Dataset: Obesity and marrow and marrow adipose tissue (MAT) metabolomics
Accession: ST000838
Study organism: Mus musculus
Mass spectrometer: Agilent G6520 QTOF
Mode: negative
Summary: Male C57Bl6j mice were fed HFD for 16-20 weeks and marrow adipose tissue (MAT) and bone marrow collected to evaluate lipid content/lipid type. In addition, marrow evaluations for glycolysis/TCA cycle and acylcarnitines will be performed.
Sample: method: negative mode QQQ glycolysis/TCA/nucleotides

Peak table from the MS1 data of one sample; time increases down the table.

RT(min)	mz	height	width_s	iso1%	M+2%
1.12	330.922	2.2e3	42	-	-
1.14	489.282	9.3e2	35	-	-
1.16	331.100	9.5e2	16	-	-
1.17	313.909	1.1e3	39	-	-
1.17	430.977	9.4e2	57	-	-
1.19	263.055	1.1e3	10	-	-
1.19	241.219	1.1e3	38	-	-
1.22	366.890	1.6e3	18	-	-
1.22	212.932	1.3e3	37	-	-
1.22	177.043	1.2e3	44	-	-
1.22	227.205	1.2e3	14	-	-
1.24	284.272	1.4e3	11	-	-
1.26	332.919	1.1e3	18	-	-
1.26	325.186	1.1e3	37	-	-
1.26	624.323	9.6e2	30	33	-
1.29	304.064	8.5e2	12	-	-
1.30	347.094	1.0e3	14	-	-
1.34	268.903	1.5e3	56	-	-
1.34	212.931	8.6e2	9	-	-
1.34	270.902	8.3e2	22	-	-
1.35	330.982	1.3e3	13	-	-
1.37	209.067	1.2e3	63	-	-
1.40	193.055	1.0e3	40	-	-
1.42	180.992	1.2e3	58	-	-
1.42	250.041	1.2e3	37	-	-
1.44	311.174	1.0e3	8	-	-
1.47	285.104	1.4e3	14	-	-
1.47	421.227	1.1e3	81	-	-
1.47	177.045	9.8e2	8	-	-
1.47	223.030	9.6e2	9	-	-
1.49	253.219	8.6e2	23	-	-
1.49	297.048	8.0e2	6	-	-
1.50	128.035	9.2e2	32	-	-
1.52	715.332	2.0e3	6	-	-
1.52	713.344	1.7e3	10	-	-
1.52	701.328	1.6e3	4	-	-
1.52	683.325	1.5e3	11	-	-
1.52	602.274	9.4e2	6	-	-
1.52	807.377	8.9e2	9	-	-
1.52	718.340	8.0e2	13	-	-
